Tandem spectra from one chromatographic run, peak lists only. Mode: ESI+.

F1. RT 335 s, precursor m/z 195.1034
strong (>30%): 95.0450 109.0321 111.9399 117.0720 121.0306 126.9740 133.9752 149.0679 155.9766 174.9699

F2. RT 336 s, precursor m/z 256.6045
strong (>30%): 98.9771 107.0854 110.9762 119.0877 135.0819 140.9868
medium (5-30%): 169.0544 178.0582 233.0521 234.9414

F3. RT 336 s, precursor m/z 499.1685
strong (>30%): 124.9916 185.0131 203.0246 233.0539 277.0744 365.0981 437.2003 453.1583 454.1639 471.1723

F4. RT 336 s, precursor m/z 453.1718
strong (>30%): 192.0417 269.9623 298.9714 301.9208 311.9764 313.0424 368.8874 370.8824 389.3459 453.1726

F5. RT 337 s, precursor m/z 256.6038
strong (>30%): 110.9742 135.0818 158.9278 234.9434
medium (5-30%): 107.0875 119.0854 140.9864 147.0386 169.0530 216.9264

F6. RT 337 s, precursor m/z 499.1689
strong (>30%): 98.9741 119.0861 124.9915 185.0129 259.0685 277.0772 365.0913 437.1964
medium (5-30%): 438.2024 499.1736

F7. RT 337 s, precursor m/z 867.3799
strong (>30%): 453.1725
medium (5-30%): 454.1780 455.1763
weak (<5%): 101.0720 119.0876 417.6740 456.1706 541.8124 628.3312 737.1796

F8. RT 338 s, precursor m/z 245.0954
strong (>30%): 91.0550 107.0892 135.0791 213.9119
medium (5-30%): 124.0354 124.9881 154.9518 169.0554 172.0678 206.0564

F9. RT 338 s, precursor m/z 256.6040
strong (>30%): 107.0895 112.9909 119.0832 122.1080 135.0806 136.9926 138.0298 185.1247 198.9256 234.9436

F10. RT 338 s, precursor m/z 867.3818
strong (>30%): 242.0648 453.1749 727.1686
medium (5-30%): 120.0800 202.0790 281.1614 288.1184 453.2754 455.1773 603.2491

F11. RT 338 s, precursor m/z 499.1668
strong (>30%): 365.0938 437.1957 438.2038
medium (5-30%): 147.0024 246.9631 277.0753 337.0966 355.1181 381.4616 453.1630

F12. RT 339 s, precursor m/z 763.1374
strong (>30%): 101.0700 187.1459 215.1380 242.1546 315.1906 343.1987 495.8258 525.8249 564.4043 760.6060

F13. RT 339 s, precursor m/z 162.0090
strong (>30%): 97.9610 116.9342 121.0897 124.9757 133.9792 134.1000 135.1033 142.9857 146.0821 152.0643

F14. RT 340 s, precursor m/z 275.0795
strong (>30%): 107.0868 110.9733 135.0809 158.9984 160.0493 169.0521 192.9419
medium (5-30%): 170.9612 203.0256 212.9501

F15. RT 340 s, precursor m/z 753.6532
strong (>30%): 136.0772 137.0774 187.1421 267.1217 283.1401 337.1049 437.1955 439.2068 463.6601 503.0577

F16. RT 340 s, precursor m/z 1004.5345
strong (>30%): 283.1336 284.1309 414.1744 943.9975
medium (5-30%): 415.1833 438.1985 513.2457 706.3149 841.4230 992.6068

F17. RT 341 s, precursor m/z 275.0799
strong (>30%): 107.0849 110.9742 135.0800 162.9364 169.0490 187.9434 212.9205 218.9390 230.9590 270.9180

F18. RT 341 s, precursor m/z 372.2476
strong (>30%): 372.2484
medium (5-30%): 117.0699 134.9491 237.9026 292.2681 299.9150 300.8670 307.8667 331.3815 356.2183

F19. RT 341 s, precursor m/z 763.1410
strong (>30%): 184.0726 187.1530 292.1830 342.1920 343.1993 533.7358 578.5198 589.2534 743.0215 760.6052

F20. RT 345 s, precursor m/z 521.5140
strong (>30%): 166.0414 215.0516 300.1094 313.9410 349.0888 395.4784 399.9972 433.9857 437.1967 444.8491

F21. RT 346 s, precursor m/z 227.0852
strong (>30%): 97.9925 98.9778 107.0864 110.9762 135.0818 143.9443 186.9659
medium (5-30%): 101.9503 136.9922 184.9704

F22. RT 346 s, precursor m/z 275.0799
strong (>30%): 107.0863 135.0816 169.0523
medium (5-30%): 156.0451 185.0117 212.9492 214.9138 230.9323 232.9412 235.8473

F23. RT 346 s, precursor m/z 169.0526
strong (>30%): 88.9536 107.0854 116.9306 121.0327 125.9847 134.9393 135.0832 149.0242 152.9532 161.9585

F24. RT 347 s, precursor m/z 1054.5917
strong (>30%): 358.1769 437.2029
medium (5-30%): 359.1902 360.1671 439.1860 641.1420 641.2629 877.3838 915.6682 962.1329

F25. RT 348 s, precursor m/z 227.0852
strong (>30%): 98.9748 107.0866 115.0267 135.0824 136.9889 142.0490 142.9622 178.0582 182.9432 201.9631

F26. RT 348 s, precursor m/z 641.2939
strong (>30%): 233.0791 300.1134 367.1516 434.1819 434.7012
medium (5-30%): 367.6544 368.1559 435.1984 437.1948 438.2228

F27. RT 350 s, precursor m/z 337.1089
strong (>30%): 98.9801 173.9920 186.9978 223.0959 231.9514 256.8901 258.8814 280.8978 294.9011 316.9101

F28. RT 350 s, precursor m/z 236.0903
strong (>30%): 98.9741 107.0884 110.9756 128.9847 135.0804 143.0360 158.9948 209.0497
medium (5-30%): 87.0177 123.0356

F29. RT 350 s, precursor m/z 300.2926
strong (>30%): 97.9945 100.0780 107.0900 150.9497 172.9644 212.9182 252.2673 252.3105 262.2532 264.2710

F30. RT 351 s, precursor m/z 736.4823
strong (>30%): 184.0779 437.1997
medium (5-30%): 185.0760 322.2729 437.2547 438.1972 522.6078 561.6842 605.8376 635.8616

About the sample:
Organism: Homo sapiens
Mass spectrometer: maXis
This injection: material: sputum; clinical group: cystic fibrosis; method: maXis qTOF, positive mode; extract: ethyl acetate then methanol
Study: 4y longitudinal
